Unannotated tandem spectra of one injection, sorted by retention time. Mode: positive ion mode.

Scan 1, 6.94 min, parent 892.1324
strong (>30%): 273.1870 215.1460 244.1639 302.2082 186.1230 175.1308 679.4604 117.0872 447.2959 101.0913

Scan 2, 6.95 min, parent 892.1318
strong (>30%): 244.1662 302.2062 737.5003 215.1436 273.1870 233.1728 186.1226 117.0875 621.4196 563.3792

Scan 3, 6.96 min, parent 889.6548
strong (>30%): 273.1866 244.1654 117.0877 447.2962 621.4212 563.3798 186.1221 505.3393 679.4576 233.1730

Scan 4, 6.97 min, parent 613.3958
strong (>30%): 610.0768 609.7447 611.4821 613.3927 610.4097
medium (5-30%): 610.7488 203.0920 117.9527 357.2085 175.1306

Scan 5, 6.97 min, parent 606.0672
strong (>30%): 551.3326 409.2661 603.4655 227.1989 319.1803 290.1489 232.1094 194.1027 213.1171 495.2670

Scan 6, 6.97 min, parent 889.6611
strong (>30%): 186.1233 244.1646 175.1310 273.1893 737.5020 679.4640 563.3777 117.0876 447.2950 621.4224

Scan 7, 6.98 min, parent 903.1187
strong (>30%): 903.1242
medium (5-30%): 900.6483 900.1414
weak (<5%): 901.1451 175.1328 505.3490 899.5995 186.1208 901.5958 737.5016

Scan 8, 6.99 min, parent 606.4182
strong (>30%): 337.1053 603.4745 194.1084 194.7695 117.0881 291.1546 124.0815 249.0635 320.1761 378.2204

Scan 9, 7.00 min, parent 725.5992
strong (>30%): 663.4538 664.4513 607.4054 723.4821 551.3239 723.5783
medium (5-30%): 249.1120 439.1948 97.0570 175.1267

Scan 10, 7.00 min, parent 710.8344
strong (>30%): 365.1361 366.1373
medium (5-30%): 707.1445 175.1316 707.4960 707.5795 706.8362 708.5798 108.0813 367.1404

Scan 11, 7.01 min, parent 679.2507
strong (>30%): 365.1357 337.1046
medium (5-30%): 366.1396 338.1136
weak (<5%): 339.1090 283.2618 335.1917 288.9165 462.7073 217.1047

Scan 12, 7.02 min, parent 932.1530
strong (>30%): 932.1472 930.6310
medium (5-30%): 930.1877 930.5891 929.6633 389.2569 930.0997 929.1831 929.5750 183.0973

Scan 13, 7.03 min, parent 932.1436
strong (>30%): 932.1390 930.6381
medium (5-30%): 929.1690 929.5962 115.0712 929.6750 930.1622 677.4255 101.0646 477.7767

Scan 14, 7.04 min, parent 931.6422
strong (>30%): 931.6420
medium (5-30%): 929.1635 928.1558 929.6649 929.6047 679.4527 215.1447 655.7112 186.1221 927.6912

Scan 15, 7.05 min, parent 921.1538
strong (>30%): 917.1234 917.6189 302.2115 117.0875 244.1641 115.0716 175.1281 233.1759 389.2541 272.1758

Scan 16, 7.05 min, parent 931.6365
strong (>30%): 931.6436
medium (5-30%): 928.1698 929.6926 215.1455 99.0758 929.1530
weak (<5%): 929.6769 679.4584 621.4222 233.1698

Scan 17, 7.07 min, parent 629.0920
strong (>30%): 629.0990 625.4970
medium (5-30%): 626.4978 627.5081 117.0831 115.0745 174.0706 186.1205 271.1432 444.7729

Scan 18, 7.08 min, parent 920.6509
strong (>30%): 917.1247 273.1847 175.1323 244.1663 917.6187 621.4189 916.6241 302.2053 679.4638 215.1422

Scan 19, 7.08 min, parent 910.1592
strong (>30%): 175.1308 233.1767 117.0869 157.1200 166.1262
medium (5-30%): 349.2612 108.0827 115.0696 159.1339 231.1572

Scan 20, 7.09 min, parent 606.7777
strong (>30%): 117.0866 108.0796 175.1313 99.0758 166.1288
medium (5-30%): 233.1747 157.1182 87.0421 365.1363 118.0889

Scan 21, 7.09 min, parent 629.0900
strong (>30%): 629.0912 626.5052 625.5070 117.0884
medium (5-30%): 194.1014 244.1633 415.2400 207.0197 328.6907 162.0857

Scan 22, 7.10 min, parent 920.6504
strong (>30%): 175.1294 273.1875 233.1762 117.0878 621.4177 244.1637 215.1432 917.1278 101.0924 157.1188

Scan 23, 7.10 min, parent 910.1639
strong (>30%): 233.1749 175.1289 117.0869 137.1033 349.2581 291.2169 115.0722 108.0836 262.1956 195.1469

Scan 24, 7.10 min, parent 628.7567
strong (>30%): 628.7544 625.4999
medium (5-30%): 626.5037 215.1435 166.1240 213.1201 117.0912 351.2273 99.0728 357.1962

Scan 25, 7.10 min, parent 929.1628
strong (>30%): 929.1669 447.2921 186.1223 563.3845
medium (5-30%): 679.4584 737.5054 927.6171 926.6271 331.2058 623.4336

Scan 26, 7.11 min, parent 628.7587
strong (>30%): 628.7593 625.4999
medium (5-30%): 626.5046 175.1303 193.7717 447.2846 175.0884 215.1439 247.8273 328.6855

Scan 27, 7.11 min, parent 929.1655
strong (>30%): 929.1594
medium (5-30%): 679.4528 505.3360 795.5486 621.4266 926.6783 389.2597 853.5743 563.3785 302.2138

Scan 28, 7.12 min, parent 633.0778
strong (>30%): 629.4286 629.7618
medium (5-30%): 630.0893 630.4272 249.0634 203.0925 261.1301 633.0818 621.4286 175.1324

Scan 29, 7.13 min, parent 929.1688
strong (>30%): 929.1632 737.5087
medium (5-30%): 679.4704 622.4343 563.3737 927.1790 273.1876 795.5609 331.2289 389.2465

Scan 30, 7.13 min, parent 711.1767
strong (>30%): 365.1362 117.0883 366.1433 709.4600 175.1305 708.5810 707.5698 108.0808
medium (5-30%): 157.1180 233.1747

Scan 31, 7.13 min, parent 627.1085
strong (>30%): 624.0349
medium (5-30%): 625.4955 623.0299 108.0823 563.3729 155.0775 329.1805 193.7712 175.1324 625.0429

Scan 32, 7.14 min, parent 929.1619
strong (>30%): 929.1678
medium (5-30%): 679.4530 447.2906 157.0988 621.4181 244.1678 737.4955 233.1723 331.2310 911.6324

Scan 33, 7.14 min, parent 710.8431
strong (>30%): 365.1370 707.5742 117.0872
medium (5-30%): 366.1429 708.5987 166.1240 215.1436 233.1674 175.1286 108.0861

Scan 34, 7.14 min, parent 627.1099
strong (>30%): 624.0367
medium (5-30%): 117.0885 155.0780 625.0383 267.1774 623.0331 203.0924 232.1163 193.7686 233.1158

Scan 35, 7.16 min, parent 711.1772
strong (>30%): 709.4590 365.1374 117.0868 708.5867 707.5814 366.1385 137.1013
medium (5-30%): 166.1252 708.4829 273.1861

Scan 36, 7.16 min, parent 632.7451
strong (>30%): 629.0923 629.4238
medium (5-30%): 632.7444 629.7636 630.1053 204.0883 621.4193 117.0856 447.2925 261.1312

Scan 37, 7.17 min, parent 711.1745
strong (>30%): 117.0875 707.5743 175.1307 708.5825 366.1362 709.4665 365.1359 108.0829 166.1280 233.1720

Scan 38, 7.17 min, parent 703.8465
strong (>30%): 365.1380 117.0891
medium (5-30%): 137.1031 233.1749 101.0911 283.2557 108.0827 157.1229 175.1311 292.2178

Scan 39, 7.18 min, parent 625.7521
strong (>30%): 622.0283 623.0297
medium (5-30%): 624.0369 540.0057
weak (<5%): 477.9872 558.0187 541.0059 247.9315 475.9927

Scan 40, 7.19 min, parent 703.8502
strong (>30%): 365.1393 117.0882 175.1302 233.1716 291.2168
medium (5-30%): 108.0813 87.0399 166.1257 195.1448 425.3164

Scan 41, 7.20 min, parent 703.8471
strong (>30%): 365.1359 117.0864 175.1315 137.1034 87.0393 108.0851 309.2798
medium (5-30%): 166.1263 233.1744 99.0729

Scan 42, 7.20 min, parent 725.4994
strong (>30%): 725.4977
medium (5-30%): 723.4675 663.4565 233.1662 389.2609 551.3356 607.3973 664.4592 175.1377 267.1771

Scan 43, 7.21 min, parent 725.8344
strong (>30%): 725.8329
medium (5-30%): 663.4588 723.4730 175.1292 664.4555 438.2901 99.0769 215.1468 273.1853 679.4575

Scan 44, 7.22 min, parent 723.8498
strong (>30%): 663.4509 664.4603 157.1209 495.2640 607.3910 155.0751 174.0741 551.3366 438.2911 233.1794

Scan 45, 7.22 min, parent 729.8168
strong (>30%): 726.1649 725.8304 726.4939 726.5973
medium (5-30%): 726.8318 175.1321 727.5559 309.2865 725.5807 726.2544

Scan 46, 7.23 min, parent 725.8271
strong (>30%): 725.8335
medium (5-30%): 663.4464 175.1324 723.8489 723.4764 664.4587 215.1433 495.2660 380.2467 117.0890

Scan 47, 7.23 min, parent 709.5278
strong (>30%): 365.1372 707.5784
medium (5-30%): 175.1303 195.1491 117.0853 366.1414 186.1201 137.1031 233.1696 108.0833

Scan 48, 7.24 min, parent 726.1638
strong (>30%): 726.1654
medium (5-30%): 117.0873 663.4550 723.8394 664.4626 724.5052 232.1088 723.4796 175.1344 607.3881

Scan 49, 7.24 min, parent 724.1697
strong (>30%): 663.4451 607.3931 724.1755 233.1700 664.4557 344.9093 325.2167 551.3307 363.9076 608.3997

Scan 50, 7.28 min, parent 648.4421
strong (>30%): 337.1045
medium (5-30%): 338.1066 648.4472
weak (<5%): 204.0899 291.2212 383.2482 407.1870

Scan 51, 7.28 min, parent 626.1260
strong (>30%): 623.0320
medium (5-30%): 624.0328 622.0302
weak (<5%): 541.0099

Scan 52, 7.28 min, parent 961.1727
strong (>30%): 961.1612 959.6556 958.1871
medium (5-30%): 959.1757 355.0694 621.4290 911.6248 939.7231 959.5349 958.7097

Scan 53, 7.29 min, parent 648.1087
strong (>30%): 337.1064
medium (5-30%): 648.1011 338.1082
weak (<5%): 157.1207 137.0953 185.1163 117.0842 289.1698 261.1286 366.1409

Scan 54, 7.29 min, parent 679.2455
strong (>30%): 365.1364 337.1052
medium (5-30%): 366.1394 338.1098 367.1417
weak (<5%): 283.2665 339.1195

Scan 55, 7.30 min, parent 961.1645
strong (>30%): 961.1613
medium (5-30%): 959.6533 959.1962 958.1651 958.1965
weak (<5%): 958.7275 958.6852 159.1354 563.3734 737.4994

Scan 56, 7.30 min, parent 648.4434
strong (>30%): 337.1043
medium (5-30%): 338.1069 648.4398

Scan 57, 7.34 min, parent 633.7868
strong (>30%): 108.0824 175.1298
medium (5-30%): 215.1474 447.2958 331.2326 160.1337 166.1245 101.0902 505.3412 99.0757

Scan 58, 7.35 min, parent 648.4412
strong (>30%): 337.1051 648.4429
medium (5-30%): 338.1045
weak (<5%): 175.1304 166.1261 99.0772 505.3426 564.3828 117.0885 390.2763

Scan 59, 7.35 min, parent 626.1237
strong (>30%): 623.0330
medium (5-30%): 624.0347 622.0272 117.0867 175.1328 541.0142
weak (<5%): 246.9222 245.9353 478.9856 289.9434

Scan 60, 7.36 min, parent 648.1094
strong (>30%): 337.1042 648.1102
medium (5-30%): 338.1071 193.7754
weak (<5%): 175.1292 174.0687 261.1344 117.0865 337.0458 409.2600

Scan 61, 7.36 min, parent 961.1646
strong (>30%): 961.1676
medium (5-30%): 958.6739
weak (<5%): 958.1865 959.1966 737.5089 99.0775 959.6593 621.3970 853.5735 795.5394

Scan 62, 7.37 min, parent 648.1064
strong (>30%): 337.1070 648.1071
medium (5-30%): 338.1087 409.2694 175.1309
weak (<5%): 115.0712 87.0422 267.1721 108.0821 247.8262

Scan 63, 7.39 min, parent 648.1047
strong (>30%): 648.1064 337.1053
medium (5-30%): 338.1063
weak (<5%): 307.1055 233.1743 117.0897 273.1875 325.2171 193.7742 563.3861

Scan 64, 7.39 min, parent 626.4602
strong (>30%): 623.0317
medium (5-30%): 624.0284 108.0807 175.1298 137.1029 117.0881 541.0081 99.0763 115.0734 204.1540

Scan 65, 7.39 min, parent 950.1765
strong (>30%): 795.5410 505.3436 302.2085 737.5113 244.1685 679.4570 853.6002 331.2250 273.1861 186.1206

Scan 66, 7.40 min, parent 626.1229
strong (>30%): 623.0328
medium (5-30%): 624.0347 117.0873 622.0240 541.0121 233.1776 108.0807 175.1324
weak (<5%): 331.9558 137.1055

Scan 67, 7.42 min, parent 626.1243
strong (>30%): 623.0322
medium (5-30%): 624.0360 117.0879 175.1307 622.0292 166.1271 245.9361 541.0074 115.0730 137.1007

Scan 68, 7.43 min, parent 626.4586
strong (>30%): 623.0321
medium (5-30%): 624.0366 175.1310 117.0876 233.1770 166.1256 99.0770 540.0023
weak (<5%): 541.0003 137.1026

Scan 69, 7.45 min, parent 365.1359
strong (>30%): 365.1365
medium (5-30%): 324.3313
weak (<5%): 243.0951 163.0320 272.8713 233.1085 219.8763 305.8129 115.9554 316.8993

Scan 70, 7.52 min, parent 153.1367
strong (>30%): 153.1353 84.9557
medium (5-30%): 131.9700 129.0147 129.9395 135.9198 113.9292 129.9935 130.0166 124.0860

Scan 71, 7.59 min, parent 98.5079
strong (>30%): 96.0061 86.9990
medium (5-30%): 86.0021 90.9433 77.9933 90.1099 94.8765 79.9917 95.9841 87.9985

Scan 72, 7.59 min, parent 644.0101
strong (>30%): 644.0096
medium (5-30%): 338.1049 441.7981 488.7405 415.0606 345.0557 513.7003 589.7102 543.8516 384.8757

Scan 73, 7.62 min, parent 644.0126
strong (>30%): 644.0078
medium (5-30%): 149.0585 562.7029 620.0515 444.6609 549.6789 622.0317 540.7455 105.0315 467.2916

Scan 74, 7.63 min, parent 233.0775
strong (>30%): 233.0786
medium (5-30%): 105.0287 209.0661 227.9589 226.9519 208.9756 167.9464 168.9467 218.0691 188.9807

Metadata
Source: Homo sapiens
Instrument: maXis
Study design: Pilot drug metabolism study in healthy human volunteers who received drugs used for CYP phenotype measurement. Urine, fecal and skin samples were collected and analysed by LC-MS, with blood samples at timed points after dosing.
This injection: material: skin; clinical group: healthy
Study: DrugMetabolism
MassIVE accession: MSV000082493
